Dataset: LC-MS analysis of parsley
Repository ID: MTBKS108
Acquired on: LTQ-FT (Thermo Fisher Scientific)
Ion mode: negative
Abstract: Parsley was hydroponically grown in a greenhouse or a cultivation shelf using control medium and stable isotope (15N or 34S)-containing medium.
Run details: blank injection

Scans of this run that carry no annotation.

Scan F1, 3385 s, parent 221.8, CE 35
MZ: 203.9, i: 100.0; MZ: 177.8, i: 10.7; MZ: 177.2, i: 9.2; MZ: 205.2, i: 5.0; MZ: 206.4, i: 2.8; MZ: 150.8, i: 2.4

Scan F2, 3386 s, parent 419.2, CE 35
MZ: 373.2, i: 100.0; MZ: 401.2, i: 28.0; MZ: 355.2, i: 23.7; MZ: 305.0, i: 16.9; MZ: 333.1, i: 16.1; MZ: 383.9, i: 10.2; MZ: 346.1, i: 9.9; MZ: 351.0, i: 7.6; MZ: 323.0, i: 7.3; MZ: 375.3, i: 6.3; MZ: 410.1, i: 6.2; MZ: 403.2, i: 5.8; MZ: 373.9, i: 5.8; MZ: 362.9, i: 5.4; MZ: 365.0, i: 5.3; MZ: 308.0, i: 4.1; MZ: 376.1, i: 4.0; MZ: 383.1, i: 3.5; MZ: 146.8, i: 3.1; MZ: 259.0, i: 2.7; MZ: 299.0, i: 2.3; MZ: 217.1, i: 2.2

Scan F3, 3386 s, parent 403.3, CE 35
MZ: 385.2, i: 100.0; MZ: 357.2, i: 53.3; MZ: 339.2, i: 47.8; MZ: 335.1, i: 22.8; MZ: 403.4, i: 19.5; MZ: 241.3, i: 18.3; MZ: 341.9, i: 17.7; MZ: 311.0, i: 16.7; MZ: 359.1, i: 16.4; MZ: 365.0, i: 14.6; MZ: 366.1, i: 12.9; MZ: 389.2, i: 11.0; MZ: 309.6, i: 10.5; MZ: 387.1, i: 9.0; MZ: 359.9, i: 8.9; MZ: 306.8, i: 8.7; MZ: 357.8, i: 8.2; MZ: 362.1, i: 7.7; MZ: 245.5, i: 7.0; MZ: 349.1, i: 6.9; MZ: 229.0, i: 6.7; MZ: 215.4, i: 6.2; MZ: 393.2, i: 5.8; MZ: 312.1, i: 5.6; MZ: 287.4, i: 5.5; MZ: 275.2, i: 5.5; MZ: 343.4, i: 5.2; MZ: 255.4, i: 5.1; MZ: 367.4, i: 4.9; MZ: 157.0, i: 4.6; MZ: 191.3, i: 4.6; MZ: 398.8, i: 4.3; MZ: 338.2, i: 4.0; MZ: 209.2, i: 3.8; MZ: 361.2, i: 3.3; MZ: 303.4, i: 3.2

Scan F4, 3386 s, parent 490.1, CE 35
MZ: 454.3, i: 100.0; MZ: 444.0, i: 10.5; MZ: 471.4, i: 7.2; MZ: 481.5, i: 4.6; MZ: 206.2, i: 3.9; MZ: 428.1, i: 3.7; MZ: 459.3, i: 3.5; MZ: 472.3, i: 2.8; MZ: 347.3, i: 2.7; MZ: 473.0, i: 2.5; MZ: 381.2, i: 2.1

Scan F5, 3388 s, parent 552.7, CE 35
MZ: 456.2, i: 100.0; MZ: 487.0, i: 44.7; MZ: 221.7, i: 36.6; MZ: 516.9, i: 31.1; MZ: 544.2, i: 29.4; MZ: 506.2, i: 24.4; MZ: 507.2, i: 20.8; MZ: 359.0, i: 20.4; MZ: 455.4, i: 20.2; MZ: 532.4, i: 18.0; MZ: 476.0, i: 14.9; MZ: 484.7, i: 14.8; MZ: 525.0, i: 13.3; MZ: 535.3, i: 13.3; MZ: 203.9, i: 12.6; MZ: 463.4, i: 11.9; MZ: 537.2, i: 10.7; MZ: 509.6, i: 9.5; MZ: 260.0, i: 9.2; MZ: 489.3, i: 8.1; MZ: 481.2, i: 7.9; MZ: 485.3, i: 7.7; MZ: 467.1, i: 5.3; MZ: 299.3, i: 4.6; MZ: 477.2, i: 4.4; MZ: 454.3, i: 3.5; MZ: 439.2, i: 3.5; MZ: 452.0, i: 3.2; MZ: 311.1, i: 2.6

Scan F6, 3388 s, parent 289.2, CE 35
MZ: 271.2, i: 100.0; MZ: 273.2, i: 4.5; MZ: 227.3, i: 2.8

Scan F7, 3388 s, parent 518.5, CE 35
MZ: 482.3, i: 100.0; MZ: 485.9, i: 75.7; MZ: 472.0, i: 62.6; MZ: 457.1, i: 52.1; MZ: 518.8, i: 47.3; MZ: 483.1, i: 46.9; MZ: 501.0, i: 42.1; MZ: 500.1, i: 42.0; MZ: 480.4, i: 40.8; MZ: 472.6, i: 38.5; MZ: 346.9, i: 33.3; MZ: 474.2, i: 33.3; MZ: 371.2, i: 32.2; MZ: 475.2, i: 32.2; MZ: 484.7, i: 27.1; MZ: 444.0, i: 26.4; MZ: 456.3, i: 26.1; MZ: 396.8, i: 20.4; MZ: 450.1, i: 16.7; MZ: 491.8, i: 15.2; MZ: 466.5, i: 11.7; MZ: 262.1, i: 10.2; MZ: 450.8, i: 9.0; MZ: 460.1, i: 7.8; MZ: 243.2, i: 7.5; MZ: 376.8, i: 7.0

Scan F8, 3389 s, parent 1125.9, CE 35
MZ: 1102.2, i: 100.0; MZ: 1117.2, i: 45.2; MZ: 1089.6, i: 31.5

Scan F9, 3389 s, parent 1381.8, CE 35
MZ: 1148.7, i: 100.0

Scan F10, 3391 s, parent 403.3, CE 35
MZ: 359.3, i: 100.0; MZ: 341.4, i: 19.2; MZ: 387.2, i: 18.5; MZ: 360.9, i: 9.0; MZ: 370.0, i: 5.5; MZ: 395.0, i: 3.7; MZ: 310.8, i: 2.3; MZ: 309.1, i: 2.2; MZ: 363.2, i: 2.1

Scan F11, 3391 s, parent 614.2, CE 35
MZ: 605.4, i: 100.0; MZ: 568.0, i: 88.4; MZ: 604.4, i: 67.2; MZ: 569.4, i: 64.9; MZ: 597.3, i: 59.2; MZ: 571.1, i: 47.5; MZ: 475.5, i: 43.9; MZ: 426.1, i: 35.5; MZ: 542.3, i: 31.1; MZ: 578.9, i: 22.9; MZ: 541.6, i: 20.4; MZ: 485.1, i: 20.1; MZ: 595.0, i: 19.8; MZ: 594.2, i: 17.9; MZ: 586.0, i: 11.6; MZ: 599.9, i: 9.9

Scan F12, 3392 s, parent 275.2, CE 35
MZ: 257.2, i: 100.0; MZ: 259.3, i: 2.8
